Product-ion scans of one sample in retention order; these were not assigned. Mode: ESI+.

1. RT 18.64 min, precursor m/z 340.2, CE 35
<mz>248.9 304.1 304.9 322.0 322.8</mz>
<intensity>100 7 17 5 17</intensity>

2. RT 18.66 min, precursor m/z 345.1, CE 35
<mz>185.1 227.1 229.1 241.2 245.2 259.2 271.1 289.2 301.3 327.2</mz>
<intensity>9 27 20 38 13 16 68 39 100 17</intensity>

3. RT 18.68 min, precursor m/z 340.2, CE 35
<mz>249.0 304.7 322.2 322.9</mz>
<intensity>100 21 4 18</intensity>

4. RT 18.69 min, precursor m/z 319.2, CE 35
<mz>259.2 277.2 284.2 291.0 301.3 302.1</mz>
<intensity>3 100 63 4 18 29</intensity>

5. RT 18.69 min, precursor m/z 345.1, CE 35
<mz>227.1 229.1 241.2 245.2 259.2 271.2 289.2 299.2 301.2 327.3</mz>
<intensity>31 23 42 18 18 75 40 11 100 47</intensity>

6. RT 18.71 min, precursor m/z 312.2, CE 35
<mz>163.0 293.2 294.4 295.0</mz>
<intensity>7 6 22 100</intensity>

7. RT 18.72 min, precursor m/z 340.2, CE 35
<mz>249.0 304.7 321.4 322.3 322.9</mz>
<intensity>100 20 4 16 12</intensity>

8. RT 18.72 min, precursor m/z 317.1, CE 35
<mz>155.1 185.1 203.2 259.2 271.2 299.2</mz>
<intensity>46 100 42 3 4 19</intensity>

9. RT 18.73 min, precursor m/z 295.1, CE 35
<mz>120.1 127.0 133.0 145.1 163.1 166.2 258.9 276.4 277.2 278.2</mz>
<intensity>24 11 11 33 54 100 12 4 17 9</intensity>

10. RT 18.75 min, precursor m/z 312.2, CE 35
<mz>163.1 293.3 294.9</mz>
<intensity>5 3 100</intensity>

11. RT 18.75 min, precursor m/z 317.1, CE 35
<mz>155.1 185.1 203.1 299.1</mz>
<intensity>52 100 45 11</intensity>

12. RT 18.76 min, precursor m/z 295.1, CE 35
<mz>120.1 127.0 133.1 145.0 163.0 166.1 259.0 276.5 277.2 278.1</mz>
<intensity>23 10 12 29 49 100 10 5 10 11</intensity>

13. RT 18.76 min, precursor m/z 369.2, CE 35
<mz>164.1 182.1 319.3 333.1 336.8 351.1</mz>
<intensity>8 100 6 3 82 21</intensity>

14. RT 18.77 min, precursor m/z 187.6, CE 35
<mz>145.9 167.1 176.0</mz>
<intensity>15 70 100</intensity>

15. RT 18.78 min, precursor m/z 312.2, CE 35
<mz>163.0 294.9</mz>
<intensity>5 100</intensity>

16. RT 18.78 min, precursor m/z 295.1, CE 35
<mz>120.1 127.0 133.0 145.0 150.2 162.9 166.1 259.0 277.2 278.1</mz>
<intensity>21 12 13 33 5 53 100 11 10 10</intensity>

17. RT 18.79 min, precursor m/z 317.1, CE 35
<mz>155.1 185.0 203.1 299.2</mz>
<intensity>47 100 42 13</intensity>

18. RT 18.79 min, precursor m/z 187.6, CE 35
<mz>114.9 125.0 143.0 146.0 167.1 169.1 175.9</mz>
<intensity>4 4 4 17 71 3 100</intensity>

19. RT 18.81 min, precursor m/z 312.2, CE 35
<mz>163.0 294.9</mz>
<intensity>6 100</intensity>

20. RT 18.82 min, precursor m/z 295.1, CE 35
<mz>120.1 127.0 132.9 145.0 150.1 162.9 166.1 259.2 277.3 278.3</mz>
<intensity>21 9 10 26 18 50 100 9 14 9</intensity>

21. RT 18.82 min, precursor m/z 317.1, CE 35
<mz>155.1 185.0 203.1 231.1 271.2 286.3 298.5 299.2 301.3</mz>
<intensity>46 100 41 4 4 4 4 23 3</intensity>

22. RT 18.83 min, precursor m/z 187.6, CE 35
<mz>88.0 97.0 115.0 124.9 143.0 146.0 164.0 167.1 169.1 176.0</mz>
<intensity>4 5 9 7 7 38 4 71 8 100</intensity>

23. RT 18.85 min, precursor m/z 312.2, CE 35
<mz>163.0 293.5 294.9</mz>
<intensity>5 5 100</intensity>

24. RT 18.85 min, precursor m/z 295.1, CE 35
<mz>120.1 145.0 150.1 163.1 166.1 223.6 249.1 259.1 277.1 278.2</mz>
<intensity>23 37 59 56 100 36 17 17 63 21</intensity>

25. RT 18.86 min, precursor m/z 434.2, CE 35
<mz>127.0 237.1 255.2 353.3 370.6 371.3 389.3 398.5 399.1 416.3</mz>
<intensity>6 24 32 11 5 15 7 19 100 20</intensity>

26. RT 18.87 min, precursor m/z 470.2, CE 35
<mz>220.3 259.1 308.1 378.3 417.0 424.1 426.3 434.9 452.2 453.1</mz>
<intensity>32 35 10 42 50 10 15 94 87 100</intensity>

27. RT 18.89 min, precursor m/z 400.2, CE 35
<mz>131.0 135.1 163.1 231.2 237.1 238.2 347.0 364.4 365.0 383.0</mz>
<intensity>20 28 57 18 100 11 35 14 65 16</intensity>

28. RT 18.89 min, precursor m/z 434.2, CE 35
<mz>127.0 128.1 237.1 255.1 353.3 371.3 398.4 399.1 415.5 416.4</mz>
<intensity>18 6 23 30 7 14 19 100 5 11</intensity>

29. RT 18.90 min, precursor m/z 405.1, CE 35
<mz>319.3 361.2</mz>
<intensity>7 100</intensity>

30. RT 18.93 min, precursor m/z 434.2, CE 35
<mz>127.0 128.0 237.2 255.1 290.0 308.0 371.2 389.3 399.0 416.2</mz>
<intensity>98 56 16 22 7 11 18 6 100 19</intensity>

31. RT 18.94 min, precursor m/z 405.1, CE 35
<mz>319.3 361.2</mz>
<intensity>6 100</intensity>

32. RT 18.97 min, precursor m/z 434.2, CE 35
<mz>127.0 128.0 163.0 272.2 289.0 289.9 308.1 313.2 399.1 416.2</mz>
<intensity>100 43 4 4 7 9 9 4 4 16</intensity>

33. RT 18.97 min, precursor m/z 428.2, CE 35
<mz>135.1 231.2 247.2 248.2 266.3 353.2 354.3 365.1 383.4 384.2</mz>
<intensity>95 64 96 69 54 90 100 50 63 94</intensity>

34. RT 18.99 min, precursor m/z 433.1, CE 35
<mz>127.1 128.1 145.1 164.0 289.2 290.1 307.2 308.1 398.2 416.2</mz>
<intensity>100 51 5 5 8 5 5 6 4 9</intensity>

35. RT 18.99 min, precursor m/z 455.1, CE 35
<mz>185.1 267.3 311.2 329.2 353.2 393.3 395.2 437.2</mz>
<intensity>9 11 18 100 11 59 61 10</intensity>

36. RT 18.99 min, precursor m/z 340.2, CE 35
<mz>105.0 231.0 249.0 266.8 304.8</mz>
<intensity>4 4 100 4 4</intensity>

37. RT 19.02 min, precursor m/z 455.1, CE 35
<mz>185.2 267.1 311.3 329.1 353.2 393.2 395.2 437.3</mz>
<intensity>9 13 20 100 10 64 65 13</intensity>

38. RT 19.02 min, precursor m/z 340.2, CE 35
<mz>105.0 231.1 249.0 266.8 304.9</mz>
<intensity>4 4 100 3 5</intensity>

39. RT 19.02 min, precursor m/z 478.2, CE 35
<mz>433.2</mz>
<intensity>100</intensity>

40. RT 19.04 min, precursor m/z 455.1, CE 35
<mz>185.2 267.1 311.2 329.1 353.3 393.3 395.2 437.3</mz>
<intensity>9 12 20 100 14 58 66 12</intensity>

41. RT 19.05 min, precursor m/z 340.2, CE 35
<mz>105.0 231.2 248.9 266.8 304.9</mz>
<intensity>4 3 100 3 4</intensity>

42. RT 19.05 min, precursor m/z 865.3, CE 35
<mz>604.3 704.5 709.3 733.5 736.1 739.5 785.6 815.2 833.4 847.5</mz>
<intensity>16 29 18 17 100 20 15 14 23 18</intensity>

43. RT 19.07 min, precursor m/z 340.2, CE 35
<mz>105.0 231.0 248.4 249.0 266.3 304.9</mz>
<intensity>5 5 11 100 4 5</intensity>

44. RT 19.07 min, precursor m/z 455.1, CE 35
<mz>185.1 267.1 311.2 329.1 353.2 393.2 395.2 437.3</mz>
<intensity>9 11 19 100 11 62 65 11</intensity>

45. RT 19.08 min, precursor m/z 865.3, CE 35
<mz>300.3 526.8 704.3 775.2 790.2 803.4 822.5 833.2 836.8 848.4</mz>
<intensity>36 36 62 80 28 29 38 100 42 30</intensity>

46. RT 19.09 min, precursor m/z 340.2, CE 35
<mz>105.1 231.0 248.9 266.9 304.9</mz>
<intensity>4 4 100 4 4</intensity>

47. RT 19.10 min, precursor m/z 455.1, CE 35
<mz>185.0 267.2 311.2 329.2 353.2 393.3 395.2 437.2</mz>
<intensity>7 12 21 100 12 66 63 12</intensity>

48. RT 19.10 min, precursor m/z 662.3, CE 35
<mz>340.0 364.6 500.0 515.1 546.1 558.6 600.2 617.4 630.3 644.0</mz>
<intensity>34 17 18 27 23 22 17 18 92 100</intensity>

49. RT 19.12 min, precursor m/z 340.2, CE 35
<mz>105.0 231.1 249.0 267.0 304.8</mz>
<intensity>3 4 100 4 5</intensity>

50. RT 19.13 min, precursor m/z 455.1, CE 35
<mz>185.1 267.2 311.3 329.1 353.2 393.2 395.2 437.1</mz>
<intensity>9 13 23 100 11 66 72 14</intensity>

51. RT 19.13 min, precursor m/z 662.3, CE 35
<mz>455.1 475.8 487.4 541.2 567.6 576.4 597.7 616.3 630.2 644.3</mz>
<intensity>31 27 16 33 16 18 16 29 33 100</intensity>

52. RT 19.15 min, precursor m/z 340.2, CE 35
<mz>105.0 230.9 248.9 266.9 304.8</mz>
<intensity>4 4 100 3 4</intensity>

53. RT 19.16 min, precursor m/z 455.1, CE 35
<mz>185.0 267.2 311.2 329.2 353.2 393.3 395.2 437.2</mz>
<intensity>9 11 22 100 10 66 66 11</intensity>

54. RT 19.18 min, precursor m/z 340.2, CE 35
<mz>105.1 230.9 248.9 266.7 304.9</mz>
<intensity>4 4 100 4 4</intensity>

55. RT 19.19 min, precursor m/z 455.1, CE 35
<mz>185.1 189.2 267.2 311.3 329.2 353.1 393.3 395.2 437.1</mz>
<intensity>8 4 10 19 100 13 57 64 14</intensity>

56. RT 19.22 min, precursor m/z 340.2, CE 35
<mz>105.1 231.1 249.0 266.9 304.9</mz>
<intensity>4 4 100 3 4</intensity>

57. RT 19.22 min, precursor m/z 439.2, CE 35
<mz>258.9 277.0 295.1 306.9 341.2 359.4 379.2 395.2 421.1 429.8</mz>
<intensity>38 42 65 28 15 19 16 57 100 24</intensity>

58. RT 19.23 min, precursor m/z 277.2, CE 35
<mz>114.1 115.1 147.0 217.2 218.2 235.2 260.2</mz>
<intensity>13 10 3 17 6 4 100</intensity>

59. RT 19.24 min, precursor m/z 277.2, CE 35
<mz>114.1 115.1 147.1 217.2 218.2 235.2 260.2 261.2</mz>
<intensity>13 11 5 19 10 5 100 15</intensity>

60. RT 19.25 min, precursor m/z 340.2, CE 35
<mz>105.0 230.9 249.0 305.0 322.3</mz>
<intensity>3 4 100 5 7</intensity>

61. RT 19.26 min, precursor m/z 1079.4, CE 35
<mz>1046.2 1051.7 1057.4 1058.7 1060.6 1061.9 1063.2 1064.5 1066.0 1068.9</mz>
<intensity>43 57 96 45 100 50 70 100 86 95</intensity>

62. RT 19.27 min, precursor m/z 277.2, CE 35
<mz>114.1 115.1 147.1 217.2 218.3 235.2 260.2 261.2</mz>
<intensity>16 12 5 20 9 5 100 15</intensity>

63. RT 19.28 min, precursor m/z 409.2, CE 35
<mz>303.4 328.0 330.3 360.2 361.3 362.2 377.3 392.2</mz>
<intensity>5 4 4 100 6 5 20 96</intensity>

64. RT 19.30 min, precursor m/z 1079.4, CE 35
<mz>1058.0 1059.0 1060.5 1061.5 1062.6 1063.5 1064.4 1065.8 1066.4 1067.6</mz>
<intensity>100 63 85 66 69 78 71 61 60 58</intensity>

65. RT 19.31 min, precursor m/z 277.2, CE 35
<mz>114.1 115.0 147.1 217.2 218.2 235.1 260.2 261.2</mz>
<intensity>17 12 4 19 11 6 100 16</intensity>

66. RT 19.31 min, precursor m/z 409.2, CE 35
<mz>303.3 360.2 361.2 362.2 377.2 392.1</mz>
<intensity>4 64 7 4 10 100</intensity>

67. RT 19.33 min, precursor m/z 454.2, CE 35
<mz>313.2 329.2 359.2 377.1 393.2 395.3 408.5 409.2 436.2 437.2</mz>
<intensity>40 27 19 71 32 18 20 100 59 16</intensity>

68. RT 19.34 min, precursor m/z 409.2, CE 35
<mz>303.3 360.1 361.2 362.1 377.2 392.2 393.2</mz>
<intensity>5 51 17 6 6 100 19</intensity>

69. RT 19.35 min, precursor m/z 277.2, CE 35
<mz>114.1 115.1 147.0 217.2 218.3 235.2 259.3 260.2</mz>
<intensity>13 11 3 17 6 5 5 100</intensity>

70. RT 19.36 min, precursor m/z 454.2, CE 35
<mz>313.2 329.2 377.1 391.3 393.2 409.3 422.1 436.2 437.2 445.1</mz>
<intensity>26 27 35 15 16 100 57 62 20 23</intensity>

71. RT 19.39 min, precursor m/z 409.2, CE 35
<mz>303.2 359.5 360.2 361.2 362.1 377.2 392.1</mz>
<intensity>5 4 36 6 5 5 100</intensity>

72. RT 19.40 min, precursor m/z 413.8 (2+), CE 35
<mz>257.3 296.0 301.3 314.0 367.2 368.2 383.2 395.2 404.8 513.4</mz>
<intensity>58 25 10 18 13 13 23 25 75 100</intensity>

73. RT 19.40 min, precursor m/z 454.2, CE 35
<mz>329.2 377.1 391.2 393.3 408.1 409.2 422.2 436.1 436.8 445.0</mz>
<intensity>18 23 10 18 10 45 100 50 19 10</intensity>

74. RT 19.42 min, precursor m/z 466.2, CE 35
<mz>171.3 232.0 303.2 313.1 335.2 345.0 434.1 435.2 447.2 448.2</mz>
<intensity>3 7 12 21 7 100 41 5 6 5</intensity>

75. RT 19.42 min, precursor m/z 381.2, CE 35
<mz>249.0 335.1 337.0 345.1 349.1 362.3 363.1 364.3 371.8 372.7</mz>
<intensity>18 10 33 39 7 24 100 29 7 8</intensity>

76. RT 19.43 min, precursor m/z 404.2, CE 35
<mz>207.2 225.1 227.1 289.2 341.2 359.3 360.4 385.3 386.2 387.1</mz>
<intensity>24 100 9 13 10 54 17 8 13 7</intensity>

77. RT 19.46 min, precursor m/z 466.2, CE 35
<mz>232.0 303.3 313.1 335.2 345.0 346.1 434.2 435.3 447.3 448.2</mz>
<intensity>6 6 18 6 100 6 36 5 6 4</intensity>

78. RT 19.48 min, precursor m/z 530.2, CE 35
<mz>498.2</mz>
<intensity>100</intensity>

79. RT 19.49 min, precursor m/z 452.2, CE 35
<mz>151.1 289.2 389.2 398.9 405.1 415.9 416.7 433.2 434.2 435.0</mz>
<intensity>30 23 24 33 25 27 100 48 57 69</intensity>

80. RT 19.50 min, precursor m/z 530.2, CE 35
<mz>498.2</mz>
<intensity>100</intensity>

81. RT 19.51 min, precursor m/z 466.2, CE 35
<mz>200.0 232.0 303.3 313.2 335.2 345.1 430.2 434.2 448.2 456.9</mz>
<intensity>4 12 5 23 9 100 4 48 16 4</intensity>

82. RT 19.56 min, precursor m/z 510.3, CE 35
<mz>209.2 377.2 378.2 403.1 421.0 439.0 456.9 475.0 491.6 492.3</mz>
<intensity>100 11 12 7 27 36 36 53 9 18</intensity>

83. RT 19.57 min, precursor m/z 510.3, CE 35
<mz>209.2 377.2 403.2 421.0 439.0 457.1 467.3 474.3 475.0 492.3</mz>
<intensity>100 17 5 28 33 27 5 5 38 5</intensity>

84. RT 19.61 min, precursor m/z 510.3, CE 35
<mz>209.2 377.2 378.3 421.1 439.0 457.1 467.3 474.3 475.0 492.3</mz>
<intensity>100 40 9 29 38 29 6 6 35 8</intensity>

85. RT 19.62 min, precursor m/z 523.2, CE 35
<mz>352.1 391.2 459.2 491.2</mz>
<intensity>20 4 5 100</intensity>

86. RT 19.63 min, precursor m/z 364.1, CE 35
<mz>123.0 147.1 189.1 207.1 265.2 266.2 293.2 311.1 328.9 346.3</mz>
<intensity>14 5 5 14 3 5 14 100 47 6</intensity>

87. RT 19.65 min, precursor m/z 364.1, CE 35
<mz>123.0 135.0 147.1 207.1 266.1 293.1 311.1 312.2 328.4 329.1</mz>
<intensity>15 5 5 13 5 13 100 6 10 41</intensity>

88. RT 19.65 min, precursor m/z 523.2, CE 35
<mz>352.1 391.3 459.2 491.1</mz>
<intensity>21 4 4 100</intensity>

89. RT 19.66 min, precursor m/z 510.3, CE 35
<mz>209.1 377.4 378.3 421.0 456.9 475.0 478.1 491.2 492.2 493.2</mz>
<intensity>100 60 86 37 38 61 52 42 93 55</intensity>

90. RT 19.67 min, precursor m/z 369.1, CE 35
<mz>283.2 325.2 351.2 359.5</mz>
<intensity>5 100 3 3</intensity>

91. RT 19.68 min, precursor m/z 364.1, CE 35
<mz>123.1 135.0 147.1 189.1 207.1 293.1 311.1 312.2 328.9 330.0</mz>
<intensity>16 5 6 5 15 14 100 10 54 5</intensity>

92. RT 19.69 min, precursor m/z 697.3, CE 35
<mz>259.2 301.2 319.2 327.3 331.3 337.2 345.2 363.2 665.2 679.3</mz>
<intensity>12 33 62 9 15 49 18 100 28 19</intensity>

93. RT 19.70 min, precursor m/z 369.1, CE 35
<mz>283.2 307.1 325.2 359.2</mz>
<intensity>5 3 100 4</intensity>

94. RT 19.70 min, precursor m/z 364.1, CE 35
<mz>123.0 124.1 207.0 208.1 294.1 311.3 312.1 329.1 330.1 347.2</mz>
<intensity>9 6 5 13 14 26 100 23 45 9</intensity>

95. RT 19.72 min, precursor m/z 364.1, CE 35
<mz>123.0 135.1 189.2 207.1 266.0 293.1 311.0 312.2 328.9 347.1</mz>
<intensity>14 5 5 15 5 15 100 11 51 5</intensity>

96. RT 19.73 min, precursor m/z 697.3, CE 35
<mz>259.2 301.2 319.2 327.2 331.2 337.1 345.3 363.2 665.2 679.3</mz>
<intensity>14 33 60 13 13 51 15 100 33 18</intensity>

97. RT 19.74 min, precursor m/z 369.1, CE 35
<mz>283.2 325.1 351.3 359.5</mz>
<intensity>6 100 4 4</intensity>

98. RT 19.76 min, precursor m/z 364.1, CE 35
<mz>123.0 135.1 147.1 189.1 207.1 266.2 293.2 311.2 328.4 329.0</mz>
<intensity>15 5 5 5 14 4 13 100 12 42</intensity>

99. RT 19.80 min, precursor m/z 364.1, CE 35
<mz>123.1 147.2 207.1 293.1 301.3 311.1 328.9 345.3 346.2 347.2</mz>
<intensity>16 5 14 16 6 100 53 6 11 5</intensity>

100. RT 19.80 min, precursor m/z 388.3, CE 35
<mz>371.2</mz>
<intensity>100</intensity>

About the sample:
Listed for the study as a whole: Medicago truncatula, blank sample
MS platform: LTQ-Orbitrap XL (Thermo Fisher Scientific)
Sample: organism: Medicago truncatula; tissue: shoot; cultivar: Jemalong A17
Project: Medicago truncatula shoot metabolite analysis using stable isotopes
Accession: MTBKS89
